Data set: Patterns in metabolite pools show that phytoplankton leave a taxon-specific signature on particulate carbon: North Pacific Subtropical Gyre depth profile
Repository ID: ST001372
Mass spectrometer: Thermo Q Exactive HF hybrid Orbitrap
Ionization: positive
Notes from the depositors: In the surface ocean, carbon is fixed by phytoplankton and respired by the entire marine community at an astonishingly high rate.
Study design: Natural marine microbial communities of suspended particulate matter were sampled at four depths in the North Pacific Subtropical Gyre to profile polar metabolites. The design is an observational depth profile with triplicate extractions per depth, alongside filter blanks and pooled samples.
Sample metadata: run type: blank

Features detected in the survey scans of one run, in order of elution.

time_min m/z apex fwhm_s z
0.65 798.465 1.2e5 1 -
0.65 622.633 5.6e5 2 -
0.65 804.498 5.4e5 2 -
0.65 808.535 5.2e5 2 -
0.65 870.488 4.6e5 2 -
0.65 630.622 4.5e5 2 -
0.65 868.491 4.5e5 2 -
0.65 330.824 4.2e5 2 -
0.65 572.663 4.1e5 2 -
0.65 680.592 3.6e5 2 -
0.65 814.526 3.5e5 2 -
0.65 134.967 2.9e5 2 -
0.65 270.844 2.8e5 2 -
0.65 748.579 2.7e5 2 -
0.65 514.705 2.7e5 2 -
0.65 388.783 2.5e5 2 -
0.65 806.495 2.4e5 1 -
0.65 738.550 2.3e5 2 -
0.65 748.537 2.1e5 1 -
0.65 202.856 2.1e5 1 -
0.65 121.975 1.6e5 2 -
0.65 846.436 1.6e5 1 -
0.65 208.938 1.5e5 1 -
0.65 874.483 1.1e5 1 -
0.66 272.866 6.0e5 2 -
0.66 690.621 4.6e5 2 -
0.66 214.907 4.5e5 2 -
0.66 878.520 3.9e5 2 -
0.66 756.568 3.5e5 2 -
0.66 880.517 3.5e5 2 -
0.66 698.609 3.0e5 2 -
0.66 876.523 2.9e5 2 -
0.66 340.853 2.9e5 1 -
0.66 882.514 2.4e5 2 -
0.66 640.650 2.3e5 2 -
0.66 398.812 2.0e5 1 -
0.66 824.556 2.0e5 2 -
0.66 456.746 1.7e5 2 -
0.66 806.538 1.7e5 2 -
0.66 245.079 1.5e5 2 -
0.66 221.115 1.1e5 2 -
0.66 774.628 6.3e5 1 -
0.66 840.619 6.1e5 1 -
0.66 648.682 6.1e5 1 -
0.66 828.593 5.9e5 1 -
0.66 700.650 5.7e5 2 -
0.66 768.637 5.6e5 1 -
0.66 282.895 5.3e5 2 -
0.66 590.724 5.2e5 1 -
0.66 464.777 5.2e5 1 -
0.66 716.670 5.1e5 1 -
0.66 408.841 2.7e5 1 -
0.66 338.831 2.2e5 2 -
0.66 169.145 1.7e5 4 -
0.66 191.104 1.3e5 4 -
0.67 482.838 6.0e5 2 -
0.67 218.937 3.5e5 3 -
0.67 350.882 2.7e5 2 -
0.67 136.073 2.2e5 7 -
0.67 175.046 2.2e5 3 -
0.67 201.038 5.4e5 4 -
0.67 550.825 5.0e5 1 -
0.67 93.074 4.9e5 2 -
0.67 144.063 3.7e5 4 -
0.67 418.870 2.8e5 1 -
0.67 195.099 1.9e5 6 -
0.67 174.011 1.6e5 2 -
0.68 273.013 4.1e5 2 -
0.68 301.900 4.1e5 1 -
0.68 201.073 3.2e5 6 -
0.68 278.102 2.9e5 6 -
0.68 371.885 2.2e5 1 -
0.68 193.084 1.9e5 6 -
0.68 664.358 5.5e5 2 1
0.68 845.800 4.8e5 1 -
0.68 716.829 4.0e5 2 -
0.68 898.795 3.9e5 1 -
0.68 414.270 3.9e5 6 -
0.68 715.825 3.0e5 1 -
0.68 783.812 2.9e5 2 -
0.68 681.832 2.9e5 2 -
0.68 580.856 2.8e5 2 -
0.68 195.063 1.9e5 6 -
0.68 376.893 1.7e5 2 -
0.68 207.136 1.5e5 6 -
0.68 199.058 1.5e5 4 -
0.68 209.115 1.4e5 6 -
0.69 672.351 6.3e5 2 1
0.69 630.364 5.9e5 2 -
0.69 876.314 5.6e5 1 -
0.69 800.333 5.5e5 2 1
0.69 527.881 4.9e5 2 -
0.69 596.370 4.1e5 2 -
0.69 604.364 4.0e5 1 -
0.69 584.864 3.9e5 2 -
0.69 749.817 3.3e5 1 -
0.69 562.376 2.7e5 2 -
0.69 740.842 2.6e5 2 2
0.69 852.804 2.4e5 2 -
0.69 709.847 2.3e5 2 -
